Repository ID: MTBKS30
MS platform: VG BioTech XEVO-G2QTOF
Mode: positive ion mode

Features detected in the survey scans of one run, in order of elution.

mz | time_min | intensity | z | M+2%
1463.099 | 5.46 | 6.5e2 | - | -
1167.438 | 5.46 | 1.4e3 | - | -
1005.515 | 5.46 | 1.0e3 | - | -
1153.475 | 5.46 | 1.0e3 | - | -
283.168 | 5.46 | 6.4e2 | - | -
586.226 | 5.46 | 1.3e3 | - | -
1193.454 | 5.46 | 1.2e3 | - | -
1006.532 | 5.46 | 7.9e2 | - | -
1201.940 | 5.46 | 7.6e2 | - | -
1452.590 | 5.46 | 7.1e2 | - | -
749.361 | 5.46 | 6.2e2 | - | -
1041.522 | 5.46 | 5.6e2 | 1 | -
935.421 | 5.46 | 5.6e2 | - | -
219.175 | 5.46 | 5.4e2 | - | -
201.164 | 5.46 | 5.1e2 | - | -
318.180 | 5.46 | 5.0e2 | - | -
1201.956 | 5.46 | 1.6e3 | - | -
1071.496 | 5.46 | 9.0e2 | - | -
1119.565 | 5.46 | 8.9e2 | - | -
1493.051 | 5.46 | 6.3e2 | 1 | -
1462.567 | 5.46 | 6.0e2 | 2 | -
749.385 | 5.46 | 5.8e2 | - | -
618.262 | 5.46 | 5.6e2 | - | -
1185.452 | 5.47 | 1.8e3 | - | -
171.092 | 5.47 | 9.3e2 | - | -
432.225 | 5.47 | 6.9e2 | - | -
1493.088 | 5.47 | 6.5e2 | - | -
1454.084 | 5.47 | 6.2e2 | 1 | -
1462.117 | 5.47 | 5.8e2 | - | -
1153.964 | 5.47 | 5.2e2 | - | -
1192.447 | 5.47 | 1.1e3 | - | -
1462.089 | 5.47 | 7.8e2 | 2 | -
1183.940 | 5.47 | 5.6e2 | - | -
365.144 | 5.47 | 5.5e2 | - | -
413.214 | 5.47 | 8.5e2 | - | -
1152.974 | 5.47 | 1.1e3 | - | -
124.084 | 5.47 | 9.2e2 | - | -
1202.959 | 5.47 | 9.0e2 | - | -
398.135 | 5.47 | 8.7e2 | - | -
1287.685 | 5.47 | 7.9e2 | - | -
1069.463 | 5.47 | 6.8e2 | - | -
439.290 | 5.47 | 6.6e2 | - | -
1192.949 | 5.47 | 1.2e3 | 1 | -
987.503 | 5.47 | 7.1e2 | 1 | -
1005.518 | 5.48 | 1.1e3 | - | -
1493.562 | 5.48 | 8.0e2 | - | -
1162.488 | 5.48 | 7.6e2 | - | -
1350.640 | 5.48 | 7.4e2 | - | -
567.222 | 5.48 | 7.1e2 | - | -
1068.486 | 5.48 | 7.0e2 | - | -
1168.452 | 5.48 | 6.6e2 | - | -
312.122 | 5.48 | 5.7e2 | - | -
1463.094 | 5.48 | 5.6e2 | - | -
1161.459 | 5.48 | 5.6e2 | - | -
1494.074 | 5.48 | 5.3e2 | - | -
529.192 | 5.48 | 1.3e3 | 1 | -
425.306 | 5.48 | 1.0e3 | - | -
451.240 | 5.48 | 8.1e2 | - | -
575.288 | 5.48 | 7.3e2 | - | -
1119.552 | 5.48 | 6.0e2 | - | -
1041.545 | 5.48 | 1.2e3 | - | -
1068.448 | 5.48 | 8.8e2 | - | -
1089.496 | 5.48 | 5.2e2 | - | -
1185.436 | 5.48 | 1.4e3 | - | -
1193.461 | 5.48 | 1.3e3 | - | -
406.203 | 5.48 | 7.5e2 | - | -
171.090 | 5.48 | 7.2e2 | - | -
450.224 | 5.48 | 6.4e2 | - | -
1351.584 | 5.48 | 5.7e2 | - | -
443.311 | 5.48 | 1.5e3 | - | -
1087.504 | 5.48 | 1.0e3 | - | -
1453.057 | 5.48 | 5.2e2 | - | -
405.285 | 5.49 | 8.1e2 | - | -
549.207 | 5.49 | 5.6e2 | - | -
379.123 | 5.49 | 5.1e2 | - | -
1161.992 | 5.49 | 7.2e2 | - | -
1162.456 | 5.49 | 5.1e2 | - | -
1166.453 | 5.49 | 1.8e3 | - | -
1067.466 | 5.49 | 1.5e3 | - | -
1005.504 | 5.49 | 9.0e2 | 1 | 27
1087.453 | 5.49 | 7.9e2 | 1 | -
593.300 | 5.49 | 7.6e2 | - | -
1087.483 | 5.49 | 1.5e3 | - | -
1193.550 | 5.49 | 1.4e3 | - | -
1069.479 | 5.49 | 7.0e2 | - | -
1288.652 | 5.49 | 6.5e2 | 1 | -
440.283 | 5.49 | 1.4e3 | - | -
407.295 | 5.50 | 1.1e3 | - | -
1193.446 | 5.50 | 9.8e2 | - | -
1365.613 | 5.50 | 8.5e2 | - | -
1107.505 | 5.50 | 8.1e2 | - | -
398.134 | 5.50 | 6.7e2 | - | -
281.157 | 5.50 | 6.5e2 | - | -
1031.511 | 5.50 | 5.8e2 | - | -
1444.578 | 5.50 | 5.2e2 | 1 | -
1287.645 | 5.50 | 1.0e3 | - | -
1152.455 | 5.50 | 6.1e2 | - | -
127.038 | 5.50 | 5.2e2 | - | -
425.305 | 5.50 | 1.5e3 | - | -
548.204 | 5.50 | 1.4e3 | - | -
